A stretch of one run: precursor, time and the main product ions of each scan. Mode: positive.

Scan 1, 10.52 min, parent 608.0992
ions = [(115.0785,3728),(117.0918,5092),(155.0778,3796),(174.0721,6596),(203.0954,5278),(232.1142,7084),(233.1131,4675),(249.0639,6552),(331.2083,3610),(380.2455,3542),(389.2573,5834),(447.2931,6318),(448.3032,3147),(496.3291,3911),(505.3345,9999),(539.2740,3589),(563.3762,5693),(597.3214,3564)]

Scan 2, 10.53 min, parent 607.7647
ions = [(117.0917,5205),(174.0731,9999),(175.0725,3945),(203.0933,5434),(232.1131,7665),(233.1078,3203),(233.1734,3615),(249.0643,3056),(313.2000,3449),(380.2437,4814),(389.2526,3781),(409.2667,5371),(438.2914,4379),(447.2957,5517),(505.3372,3327),(539.2723,3078),(563.3847,4670),(605.4233,3161)]

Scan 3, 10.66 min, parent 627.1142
ions = [(174.0724,480),(261.1365,250),(317.1725,496),(331.9531,207),(389.2529,360),(447.2948,330),(477.9978,280),(479.9915,213),(505.3343,322),(541.0078,329),(542.0121,925),(560.0275,309),(563.3745,233),(621.4136,225),(622.0366,222),(623.0331,1002),(624.0360,9999),(625.0416,1056)]

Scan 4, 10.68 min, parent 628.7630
ions = [(115.0757,438),(117.0908,898),(203.0937,644),(261.1336,607),(313.1994,513),(317.1738,654),(331.2089,522),(389.2509,1214),(438.2858,652),(438.7910,632),(447.2939,828),(448.2953,433),(467.3099,654),(496.3298,438),(505.3336,1000),(563.3835,828),(621.4221,876),(628.7631,9999)]

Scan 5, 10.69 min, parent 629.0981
ions = [(117.0919,506),(174.0729,741),(175.1323,486),(232.1126,688),(249.0645,391),(313.2002,341),(317.1741,951),(380.2473,348),(389.2557,545),(409.2643,517),(438.2903,476),(447.2965,969),(467.3120,478),(496.3392,345),(505.3351,586),(563.3825,1084),(621.4199,829),(629.0975,9999)]

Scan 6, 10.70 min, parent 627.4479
ions = [(117.0914,810),(157.1232,482),(175.1311,511),(203.0907,745),(232.1142,563),(261.1307,529),(380.2450,702),(389.2517,1229),(409.2659,622),(438.2894,806),(447.2925,1187),(467.3113,489),(505.3357,992),(542.0107,754),(563.3800,830),(621.4222,738),(624.0360,9999),(625.0400,1761)]

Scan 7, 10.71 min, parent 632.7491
ions = [(155.0788,1146),(174.0728,1090),(175.0712,1012),(203.0949,1810),(209.0316,1350),(232.1169,1350),(249.0545,890),(261.1322,1094),(317.1713,929),(365.1494,1003),(423.1906,829),(505.3362,968),(563.3862,1042),(621.4236,1020),(629.1012,6869),(629.4339,9999),(629.7681,6059),(630.0993,1489)]

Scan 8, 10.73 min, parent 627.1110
ions = [(117.0914,699),(174.0721,757),(175.1329,403),(203.0933,698),(232.1147,602),(389.2526,692),(409.2663,430),(438.2906,705),(447.2927,1031),(467.3137,455),(477.9937,387),(505.3370,720),(542.0133,712),(563.3818,568),(621.4236,737),(623.0339,1230),(624.0364,9999),(625.0375,1189)]

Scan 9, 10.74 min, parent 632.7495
ions = [(174.0709,1581),(203.0943,1654),(247.0465,1158),(249.0640,1136),(261.1346,812),(307.0997,981),(365.1449,941),(389.2523,952),(423.1934,890),(505.3283,1338),(563.3839,1235),(621.4224,1474),(628.7622,912),(629.1000,5854),(629.4332,9999),(629.7676,5869),(630.0977,1504),(630.4304,948)]

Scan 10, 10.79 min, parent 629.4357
ions = [(117.0915,742),(174.0706,694),(175.0708,697),(203.0943,632),(232.1152,1022),(247.0489,677),(249.0610,670),(313.1990,643),(365.1463,626),(380.2481,885),(389.2525,1620),(409.2699,1036),(438.2898,725),(447.2945,1754),(505.3351,1391),(563.3798,1402),(621.4177,1436),(629.4338,9999)]

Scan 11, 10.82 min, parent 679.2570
ions = [(337.1052,4724),(338.1082,1215),(365.1373,9999),(366.1385,2126),(367.1428,543)]

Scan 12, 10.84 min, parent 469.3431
ions = [(107.0876,335),(152.9956,360),(167.0360,528),(180.9920,1022),(466.5364,9999),(467.4844,649),(467.5406,5659)]

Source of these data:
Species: Homo sapiens
MS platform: maXis
Preparation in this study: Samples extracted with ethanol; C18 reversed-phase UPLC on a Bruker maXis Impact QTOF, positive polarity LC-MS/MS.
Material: oral cavity swab
Method: C18 RP-UPLC maXis Impact positive mode
Clinical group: healthy late preterm infant
